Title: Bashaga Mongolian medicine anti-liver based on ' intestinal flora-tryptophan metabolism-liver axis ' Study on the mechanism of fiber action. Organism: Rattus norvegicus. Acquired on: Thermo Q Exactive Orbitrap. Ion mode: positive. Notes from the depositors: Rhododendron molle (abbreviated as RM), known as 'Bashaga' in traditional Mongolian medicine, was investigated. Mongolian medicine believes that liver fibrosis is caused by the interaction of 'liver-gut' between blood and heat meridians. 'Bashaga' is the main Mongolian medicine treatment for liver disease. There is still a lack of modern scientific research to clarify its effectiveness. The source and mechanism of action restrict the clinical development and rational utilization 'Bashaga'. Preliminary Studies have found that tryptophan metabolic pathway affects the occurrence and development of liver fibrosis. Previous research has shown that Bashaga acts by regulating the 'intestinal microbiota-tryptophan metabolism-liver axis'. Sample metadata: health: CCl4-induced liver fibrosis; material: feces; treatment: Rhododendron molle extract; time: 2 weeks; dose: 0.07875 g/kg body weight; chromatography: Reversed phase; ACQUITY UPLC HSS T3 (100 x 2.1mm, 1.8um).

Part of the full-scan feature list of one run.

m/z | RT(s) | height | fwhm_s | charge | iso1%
530.3530 | 377 | 2.5e5 | 13 | - | -
519.3305 | 377 | 2.5e5 | 13 | - | -
529.3145 | 377 | 2.5e5 | 24 | - | -
525.3191 | 377 | 2.4e5 | 43 | - | -
245.1900 | 377 | 2.3e5 | 11 | - | -
231.1544 | 377 | 2.3e5 | 13 | - | -
293.2475 | 377 | 2.2e5 | 17 | - | -
418.3311 | 379 | 2.1e6 | 6 | 1 | 36
471.3470 | 379 | 1.9e6 | 11 | 1 | 30
550.4100 | 379 | 1.3e6 | 9 | - | -
532.3682 | 379 | 7.7e5 | 11 | - | -
296.2947 | 379 | 7.7e5 | 17 | - | -
401.2321 | 379 | 7.3e5 | 13 | - | -
393.2966 | 379 | 2.6e5 | 15 | - | -
446.3351 | 379 | 2.3e5 | 19 | - | -
319.2265 | 379 | 2.2e5 | 17 | - | -
335.2580 | 381 | 6.6e5 | 11 | - | -
102.5096 | 383 | 6.9e5 | 86 | - | -
325.2522 | 383 | 4.5e5 | 15 | - | -
598.3372 | 383 | 3.9e5 | 15 | 1 | 53
344.3160 | 383 | 3.2e5 | 37 | - | -
307.2266 | 383 | 3.0e5 | 24 | - | -
573.3173 | 383 | 2.9e5 | 19 | - | -
102.5329 | 383 | 2.7e5 | 50 | - | -
429.2402 | 385 | 2.0e6 | 9 | - | -
247.1405 | 385 | 2.0e6 | 6 | - | -
328.3209 | 385 | 1.9e6 | 15 | 1 | 23
256.1457 | 385 | 1.9e6 | 9 | - | -
267.6538 | 385 | 1.5e6 | 6 | - | -
265.1511 | 385 | 1.5e6 | 6 | - | -
427.3208 | 385 | 1.2e6 | 13 | 1 | 42
454.2925 | 385 | 1.2e6 | 9 | - | -
358.2948 | 385 | 1.1e6 | 6 | - | -
239.1518 | 385 | 9.6e5 | 6 | - | -
276.6590 | 385 | 8.8e5 | 9 | - | -
460.3503 | 385 | 8.1e5 | 9 | - | -
327.2683 | 385 | 7.9e5 | 9 | - | -
449.3364 | 385 | 7.4e5 | 11 | - | -
409.3108 | 385 | 6.4e5 | 13 | - | -
390.3576 | 385 | 6.2e5 | 9 | - | -
192.0654 | 385 | 4.6e5 | 9 | - | -
331.2066 | 385 | 4.5e5 | 28 | - | -
528.3168 | 385 | 4.1e5 | 17 | - | -
289.1797 | 385 | 4.1e5 | 11 | - | -
372.2617 | 385 | 3.9e5 | 6 | - | -
325.3212 | 385 | 3.3e5 | 9 | - | -
370.2950 | 385 | 2.7e5 | 11 | - | -
109.0228 | 385 | 2.5e5 | 48 | - | -
201.2341 | 385 | 2.0e5 | 15 | - | -
139.0179 | 387 | 1.7e6 | 92 | - | -
582.3423 | 387 | 1.6e6 | 9 | 1 | 45
346.3316 | 387 | 1.2e6 | 11 | - | -
616.4263 | 387 | 1.1e6 | 13 | 1 | 27
439.3564 | 387 | 8.8e5 | 13 | - | -
146.0601 | 387 | 8.0e5 | 13 | - | -
421.3179 | 387 | 7.8e5 | 9 | - | -
427.3545 | 387 | 7.0e5 | 15 | 1 | 38
353.2476 | 387 | 6.9e5 | 9 | - | -
457.3674 | 387 | 5.4e5 | 13 | - | -
575.4885 | 387 | 4.6e5 | 9 | - | -
440.3601 | 387 | 4.4e5 | 6 | - | -
421.3463 | 387 | 3.4e5 | 17 | - | -
305.2475 | 387 | 2.2e5 | 22 | - | -
323.2217 | 390 | 2.5e6 | 9 | - | -
448.3248 | 390 | 9.9e5 | 24 | - | -
162.0550 | 390 | 8.0e5 | 11 | - | -
208.0605 | 390 | 5.3e5 | 15 | - | -
104.5074 | 390 | 3.5e5 | 82 | - | -
190.0500 | 390 | 2.8e5 | 80 | - | -
116.0153 | 390 | 2.5e5 | 56 | - | -
161.0961 | 390 | 2.4e5 | 34 | - | -
620.3186 | 390 | 2.2e5 | 11 | - | -
278.1962 | 390 | 2.1e5 | 65 | - | -
112.5199 | 390 | 2.0e5 | 17 | - | -
432.2380 | 392 | 1.6e6 | 7 | - | -
452.4211 | 392 | 1.5e6 | 11 | 1 | 29
460.2691 | 392 | 1.3e6 | 7 | - | -
119.0858 | 392 | 1.1e6 | 9 | - | -
390.3213 | 392 | 1.1e6 | 13 | 1 | 24
453.1674 | 392 | 9.8e5 | 7 | - | -
533.2931 | 392 | 5.8e5 | 11 | - | -
281.1382 | 392 | 4.2e5 | 7 | - | -
401.3050 | 392 | 3.0e5 | 7 | - | -
158.9614 | 392 | 2.9e5 | 82 | - | -
165.0911 | 392 | 2.9e5 | 69 | - | -
457.2550 | 392 | 2.1e5 | 13 | - | -
199.9879 | 392 | 2.0e5 | 48 | - | -
499.3396 | 394 | 1.1e6 | 13 | 1 | 44
374.3627 | 394 | 5.6e5 | 9 | - | -
320.2946 | 394 | 3.8e5 | 9 | - | -
323.2579 | 394 | 2.8e5 | 15 | - | -
507.3095 | 394 | 2.1e5 | 37 | - | -
371.2580 | 396 | 1.3e6 | 11 | - | -
389.2686 | 396 | 8.7e5 | 11 | - | -
114.0174 | 396 | 5.3e5 | 86 | - | -
144.0656 | 396 | 2.1e5 | 9 | - | -
522.3580 | 398 | 3.4e5 | 11 | - | -
455.3154 | 401 | 1.6e6 | 11 | 1 | 31
630.4054 | 401 | 1.0e6 | 15 | 1 | 31
437.3049 | 401 | 1.0e6 | 11 | - | -
295.1905 | 401 | 7.8e5 | 9 | - | -
268.2999 | 401 | 5.7e5 | 13 | - | -
485.3250 | 401 | 4.7e5 | 24 | - | -
449.3263 | 401 | 4.6e5 | 13 | - | -
281.2951 | 401 | 3.1e5 | 13 | - | -
488.3175 | 401 | 2.7e5 | 20 | - | -
403.2474 | 401 | 2.7e5 | 30 | - | -
598.3062 | 401 | 2.6e5 | 11 | - | -
515.2757 | 401 | 2.1e5 | 17 | - | -
125.0381 | 401 | 2.1e5 | 48 | - | -
345.2432 | 401 | 2.0e5 | 11 | - | -
335.2194 | 403 | 7.6e5 | 24 | - | -
445.3043 | 403 | 7.5e5 | 13 | - | -
779.3666 | 403 | 5.2e5 | 11 | - | -
488.3734 | 403 | 4.9e5 | 11 | - | -
340.3211 | 403 | 4.6e5 | 6 | - | -
635.3613 | 403 | 3.2e5 | 11 | - | -
529.3141 | 403 | 1.9e5 | 17 | - | -
123.0406 | 405 | 1.1e6 | 92 | - | -
405.3117 | 405 | 1.0e6 | 9 | - | -
399.2896 | 405 | 1.0e6 | 11 | - | -
774.4114 | 405 | 9.2e5 | 13 | 1 | 43
547.2724 | 405 | 9.0e5 | 9 | - | -
612.3224 | 405 | 8.3e5 | 17 | 1 | 34
462.2588 | 405 | 7.0e5 | 9 | - | -
299.2581 | 405 | 6.8e5 | 26 | - | -
422.2660 | 405 | 6.7e5 | 9 | - | -
445.2784 | 405 | 5.9e5 | 9 | - | -
476.3733 | 405 | 5.5e5 | 9 | - | -
586.3400 | 405 | 4.4e5 | 15 | - | -
337.2520 | 405 | 4.3e5 | 11 | - | -
267.2318 | 405 | 3.6e5 | 9 | - | -
387.2522 | 405 | 3.6e5 | 26 | - | -
700.4108 | 405 | 3.5e5 | 19 | - | -
385.3103 | 405 | 3.0e5 | 11 | - | -
403.2840 | 405 | 3.0e5 | 13 | - | -
225.1484 | 405 | 2.9e5 | 15 | - | -
862.4992 | 405 | 2.6e5 | 13 | - | -
617.2777 | 405 | 2.3e5 | 13 | - | -
381.2788 | 405 | 2.2e5 | 11 | - | -
207.0175 | 405 | 2.1e5 | 41 | - | -
461.3640 | 407 | 2.3e6 | 11 | 1 | 39
247.1693 | 407 | 2.0e6 | 11 | - | -
233.1537 | 407 | 1.9e6 | 11 | - | -
300.2897 | 407 | 1.6e6 | 11 | 1 | 23
173.1327 | 407 | 1.2e6 | 11 | - | -
251.1643 | 407 | 1.2e6 | 9 | - | -
395.3309 | 407 | 1.1e6 | 15 | 1 | 34
377.3203 | 407 | 1.1e6 | 11 | - | -
219.1380 | 407 | 8.3e5 | 15 | - | -
517.3503 | 407 | 7.2e5 | 47 | 1 | 36
427.3471 | 407 | 7.0e5 | 13 | - | -
291.1849 | 407 | 6.9e5 | 11 | - | -
452.2771 | 407 | 6.5e5 | 15 | 1 | 23
300.1903 | 407 | 6.4e5 | 9 | - | -
358.3316 | 407 | 6.0e5 | 6 | - | -
231.1745 | 407 | 5.4e5 | 22 | - | -
429.3000 | 407 | 5.3e5 | 24 | - | -
231.1382 | 407 | 5.2e5 | 11 | - | -
207.1381 | 407 | 5.0e5 | 13 | - | -
341.2473 | 407 | 4.6e5 | 13 | - | -
359.2581 | 407 | 4.2e5 | 9 | - | -
158.9862 | 407 | 3.8e5 | 82 | - | -
207.1745 | 407 | 3.6e5 | 30 | - | -
663.4439 | 407 | 3.2e5 | 13 | - | -
412.3285 | 407 | 2.8e5 | 15 | - | -
273.1844 | 407 | 2.8e5 | 13 | - | -
477.3215 | 407 | 2.7e5 | 15 | - | -
456.3545 | 407 | 2.6e5 | 9 | - | -
227.1795 | 407 | 2.4e5 | 15 | - | -
245.1536 | 407 | 2.2e5 | 13 | - | -
213.1638 | 407 | 2.2e5 | 24 | - | -
415.2843 | 407 | 2.1e5 | 17 | - | -
389.3200 | 407 | 2.1e5 | 11 | - | -
296.2302 | 407 | 2.1e5 | 33 | - | -
493.3145 | 407 | 1.9e5 | 19 | - | -
413.3415 | 409 | 2.1e6 | 13 | 1 | 38
284.2948 | 409 | 1.6e6 | 11 | - | -
135.0806 | 409 | 1.2e6 | 9 | - | -
290.1771 | 409 | 1.2e6 | 9 | - | -
427.3210 | 409 | 1.1e6 | 17 | - | -
235.1329 | 409 | 8.7e5 | 13 | - | -
409.3103 | 409 | 7.7e5 | 17 | - | -
665.4594 | 409 | 7.6e5 | 11 | - | -
408.3113 | 409 | 7.4e5 | 9 | - | -
317.6801 | 409 | 6.4e5 | 11 | - | -
471.3111 | 409 | 6.3e5 | 17 | - | -
383.3309 | 409 | 6.3e5 | 28 | 1 | 28
281.1718 | 409 | 6.2e5 | 9 | - | -
265.1798 | 409 | 5.0e5 | 13 | - | -
356.3523 | 409 | 4.7e5 | 11 | - | -
367.2457 | 409 | 4.2e5 | 28 | - | -
310.6903 | 409 | 3.7e5 | 11 | - | -
449.2876 | 409 | 3.3e5 | 15 | - | -
327.2529 | 409 | 3.1e5 | 15 | - | -
433.2950 | 409 | 3.0e5 | 17 | - | -
531.3293 | 409 | 3.0e5 | 15 | - | -
205.1952 | 409 | 2.7e5 | 24 | - | -
205.1225 | 409 | 2.4e5 | 13 | - | -
186.9812 | 409 | 2.3e5 | 33 | - | -
231.2108 | 409 | 2.3e5 | 28 | - | -
257.1150 | 409 | 2.1e5 | 13 | - | -
190.1673 | 409 | 2.0e5 | 11 | - | -
401.3415 | 411 | 1.5e6 | 15 | 1 | 26
144.9822 | 411 | 1.3e6 | 88 | - | -
105.0339 | 411 | 8.5e5 | 9 | - | -
471.3468 | 411 | 6.5e5 | 19 | - | -
463.3417 | 411 | 4.8e5 | 17 | - | -
200.2280 | 411 | 4.2e5 | 56 | - | -
417.3001 | 411 | 3.0e5 | 17 | - | -
514.3186 | 411 | 2.8e5 | 13 | - | -
326.3781 | 413 | 2.2e6 | 9 | - | -
249.1849 | 413 | 1.2e6 | 9 | - | -
411.2893 | 413 | 9.1e5 | 9 | - | -
631.3586 | 413 | 4.7e5 | 28 | 1 | 40
469.2932 | 413 | 4.7e5 | 13 | - | -
353.2475 | 413 | 4.5e5 | 13 | - | -
485.2880 | 413 | 4.5e5 | 24 | - | -
468.2598 | 413 | 4.4e5 | 11 | - | -
367.3360 | 413 | 3.6e5 | 26 | - | -
343.2631 | 413 | 3.2e5 | 19 | - | -
110.5222 | 413 | 2.9e5 | 26 | - | -
320.6846 | 413 | 2.5e5 | 13 | - | -
346.3106 | 413 | 2.2e5 | 9 | - | -
220.1544 | 413 | 2.2e5 | 50 | - | -
195.9936 | 413 | 2.1e5 | 52 | - | -
259.1905 | 413 | 2.0e5 | 37 | - | -
444.3687 | 416 | 9.1e5 | 7 | - | -
313.2736 | 416 | 7.1e5 | 19 | - | -
467.2770 | 416 | 7.0e5 | 22 | - | -
516.4415 | 416 | 6.4e5 | 9 | - | -
244.2271 | 416 | 5.9e5 | 15 | - | -
449.2662 | 416 | 5.8e5 | 17 | - | -
371.3671 | 416 | 4.9e5 | 32 | - | -
102.0918 | 416 | 4.1e5 | 82 | - | -
419.3521 | 416 | 4.0e5 | 15 | - | -
104.0308 | 416 | 3.8e5 | 43 | - | -
208.0394 | 416 | 2.4e5 | 84 | - | -
112.5200 | 416 | 2.1e5 | 24 | - | -
372.3197 | 416 | 2.1e5 | 33 | - | -
329.2476 | 416 | 2.0e5 | 11 | - | -
467.3143 | 416 | 2.0e5 | 19 | - | -
492.3681 | 418 | 1.3e6 | 9 | - | -
230.0635 | 418 | 9.7e5 | 9 | - | -
474.3576 | 418 | 9.6e5 | 6 | - | -
181.0145 | 418 | 8.3e5 | 67 | - | -
165.9830 | 418 | 5.7e5 | 82 | - | -
387.3257 | 418 | 5.2e5 | 6 | - | -
128.1436 | 418 | 4.4e5 | 84 | - | -
402.3581 | 418 | 3.8e5 | 9 | - | -
183.0101 | 418 | 3.5e5 | 67 | - | -
115.9644 | 418 | 3.3e5 | 78 | - | -
260.1290 | 418 | 3.3e5 | 19 | - | -
153.9934 | 418 | 2.8e5 | 50 | - | -
111.5194 | 418 | 2.1e5 | 41 | - | -
201.2351 | 418 | 2.1e5 | 13 | - | -
300.3261 | 420 | 2.5e6 | 11 | 1 | 20
400.3421 | 420 | 1.0e6 | 9 | - | -
200.2471 | 420 | 3.9e5 | 75 | - | -
164.0669 | 420 | 3.7e5 | 80 | - | -
220.1777 | 420 | 3.3e5 | 9 | - | -
331.7082 | 420 | 2.7e5 | 20 | - | -
603.3638 | 420 | 2.5e5 | 33 | - | -
285.2576 | 420 | 2.3e5 | 11 | - | -
661.4048 | 420 | 2.2e5 | 56 | - | -
122.5474 | 422 | 2.3e6 | 86 | - | -
233.1900 | 422 | 1.3e6 | 9 | - | -
391.3358 | 422 | 1.2e6 | 11 | 1 | 27
325.2373 | 422 | 1.2e6 | 9 | - | -
193.1588 | 422 | 1.0e6 | 9 | - | -
205.1587 | 422 | 9.5e5 | 17 | - | -
251.1278 | 422 | 9.5e5 | 9 | - | -
111.5223 | 422 | 7.0e5 | 58 | - | -
261.2212 | 422 | 5.1e5 | 9 | - | -
309.2423 | 422 | 4.9e5 | 13 | - | -
393.2613 | 422 | 4.3e5 | 13 | - | -
277.1799 | 422 | 4.3e5 | 15 | - | -
281.2474 | 422 | 4.2e5 | 11 | - | -
317.2838 | 422 | 4.0e5 | 9 | - | -
225.0295 | 422 | 3.8e5 | 43 | - | -
307.2267 | 422 | 3.7e5 | 15 | - | -
319.2266 | 422 | 3.6e5 | 26 | - | -
132.5314 | 422 | 3.5e5 | 73 | - | -
247.2056 | 422 | 3.4e5 | 11 | - | -
263.2369 | 422 | 3.1e5 | 11 | - | -
118.1229 | 422 | 2.5e5 | 75 | - | -
142.9765 | 422 | 2.5e5 | 45 | - | -
201.9758 | 422 | 2.2e5 | 17 | - | -
179.1431 | 422 | 2.2e5 | 30 | - | -
455.3154 | 424 | 2.6e6 | 9 | 1 | 30
337.2370 | 424 | 1.1e6 | 9 | - | -
156.9908 | 424 | 1.0e6 | 86 | - | -
184.0031 | 424 | 9.5e5 | 50 | - | -
551.3590 | 424 | 9.4e5 | 9 | - | -
573.3410 | 424 | 7.0e5 | 9 | - | -
421.3096 | 424 | 4.9e5 | 30 | - | -
309.2056 | 424 | 4.7e5 | 23 | - | -
339.2512 | 424 | 4.5e5 | 9 | - | -
200.2282 | 424 | 4.4e5 | 24 | - | -
113.0171 | 424 | 4.2e5 | 58 | - | -
171.9848 | 424 | 3.8e5 | 84 | - | -
338.3416 | 424 | 3.3e5 | 33 | - | -
674.4673 | 424 | 3.2e5 | 13 | - | -
123.0491 | 424 | 2.9e5 | 43 | - | -
369.3518 | 424 | 2.4e5 | 13 | - | -
112.5200 | 424 | 2.4e5 | 9 | - | -
517.3865 | 424 | 2.1e5 | 30 | - | -
312.3259 | 424 | 2.1e5 | 17 | - | -
431.3156 | 426 | 1.1e6 | 9 | - | -
100.5105 | 426 | 3.2e5 | 84 | - | -
582.3421 | 429 | 2.3e6 | 11 | 1 | 41
411.3583 | 429 | 1.8e6 | 8 | - | -
332.3310 | 429 | 8.2e5 | 11 | - | -
487.3411 | 429 | 5.7e5 | 6 | - | -
459.3466 | 431 | 2.4e6 | 10 | - | -
395.3308 | 431 | 2.0e6 | 8 | - | -
248.6500 | 431 | 1.4e6 | 14 | - | -
460.3495 | 431 | 1.3e6 | 10 | - | -
109.1012 | 431 | 1.0e6 | 6 | - | -
170.0964 | 431 | 9.3e5 | 13 | - | -
298.3103 | 431 | 9.0e5 | 8 | - | -
191.1794 | 431 | 7.2e5 | 34 | - | -
688.4471 | 431 | 6.6e5 | 19 | - | -
591.3338 | 431 | 4.7e5 | 17 | - | -
456.3549 | 431 | 2.6e5 | 21 | - | -
217.1950 | 433 | 2.6e6 | 10 | - | -
239.1430 | 433 | 2.5e6 | 14 | - | -
107.0858 | 433 | 2.5e6 | 6 | - | -
432.7859 | 433 | 2.4e6 | 10 | - | -
398.3048 | 433 | 2.2e6 | 8 | - | -
237.1848 | 433 | 2.0e6 | 10 | - | -
426.3570 | 433 | 2.0e6 | 14 | - | -
192.0654 | 433 | 1.9e6 | 13 | - | -
410.3263 | 433 | 1.9e6 | 8 | - | -
358.3311 | 433 | 1.7e6 | 8 | - | -
131.0857 | 433 | 1.7e6 | 12 | - | -
297.2571 | 433 | 1.7e6 | 8 | - | -
225.1638 | 433 | 1.7e6 | 8 | - | -
311.2732 | 433 | 1.6e6 | 8 | - | -
173.1324 | 433 | 1.5e6 | 12 | - | -
223.1691 | 433 | 1.5e6 | 17 | - | -
257.6552 | 433 | 1.3e6 | 14 | - | -
135.0805 | 433 | 1.3e6 | 10 | - | -
289.2161 | 433 | 1.3e6 | 10 | - | -
468.3678 | 433 | 1.2e6 | 8 | - | -
473.3240 | 433 | 1.2e6 | 17 | - | -
123.1170 | 433 | 1.1e6 | 8 | - | -
169.1223 | 433 | 1.1e6 | 8 | - | -
196.3957 | 433 | 8.4e5 | 6 | - | -
157.1012 | 433 | 6.1e5 | 23 | - | -
834.5069 | 433 | 5.6e5 | 8 | - | -
171.1168 | 433 | 5.2e5 | 13 | - | -
117.0701 | 433 | 5.1e5 | 8 | - | -
143.0855 | 433 | 4.4e5 | 10 | - | -
546.3212 | 433 | 4.3e5 | 10 | - | -
153.0909 | 433 | 4.0e5 | 15 | - | -
302.1856 | 433 | 3.4e5 | 73 | - | -
240.1591 | 433 | 2.8e5 | 14 | - | -
167.1066 | 435 | 2.1e6 | 10 | - | -
193.1223 | 435 | 2.1e6 | 8 | - | -
241.1948 | 435 | 2.1e6 | 8 | - | -
219.1743 | 435 | 2.0e6 | 14 | - | -
243.1742 | 435 | 2.0e6 | 8 | - | -
105.0704 | 435 | 2.0e6 | 8 | - | -
456.3074 | 435 | 2.0e6 | 8 | - | -
620.2983 | 435 | 1.8e6 | 10 | - | -
211.1480 | 435 | 1.7e6 | 8 | - | -
257.2261 | 435 | 1.7e6 | 10 | - | -
287.2003 | 435 | 1.6e6 | 12 | - | -
804.5637 | 435 | 1.5e6 | 8 | 2 | 111
749.5694 | 435 | 1.5e6 | 8 | - | -
163.1116 | 435 | 1.4e6 | 10 | - | -
229.1585 | 435 | 1.3e6 | 10 | - | -
115.0544 | 435 | 1.2e6 | 8 | - | -
175.1116 | 435 | 1.2e6 | 15 | - | -
203.1429 | 435 | 1.2e6 | 10 | - | -
838.5051 | 435 | 1.1e6 | 10 | - | -
185.1324 | 435 | 1.1e6 | 15 | - | -
564.3322 | 435 | 1.0e6 | 10 | - | -
233.1535 | 435 | 1.0e6 | 10 | - | -
315.2320 | 435 | 1.0e6 | 10 | - | -
155.1066 | 435 | 9.9e5 | 10 | - | -
273.1847 | 435 | 9.8e5 | 10 | - | -
227.1794 | 435 | 6.0e5 | 12 | - | -
257.1897 | 435 | 5.4e5 | 8 | - | -
199.1480 | 435 | 4.0e5 | 19 | - | -
174.0549 | 435 | 2.5e5 | 10 | - | -
399.3578 | 437 | 2.6e6 | 10 | - | -
248.1483 | 437 | 2.4e6 | 14 | - | -
481.3288 | 437 | 2.1e6 | 10 | 1 | 34
284.3309 | 437 | 1.3e6 | 15 | - | -
829.5556 | 437 | 1.2e6 | 10 | - | -
286.2558 | 437 | 1.2e6 | 12 | - | -
189.1273 | 437 | 1.1e6 | 12 | - | -
488.2456 | 437 | 8.5e5 | 17 | - | -
665.4593 | 437 | 8.5e5 | 17 | - | -
843.5070 | 437 | 7.4e5 | 6 | - | -
483.3080 | 437 | 7.2e5 | 17 | - | -
151.1117 | 437 | 6.3e5 | 12 | - | -
165.1275 | 437 | 2.2e5 | 32 | - | -
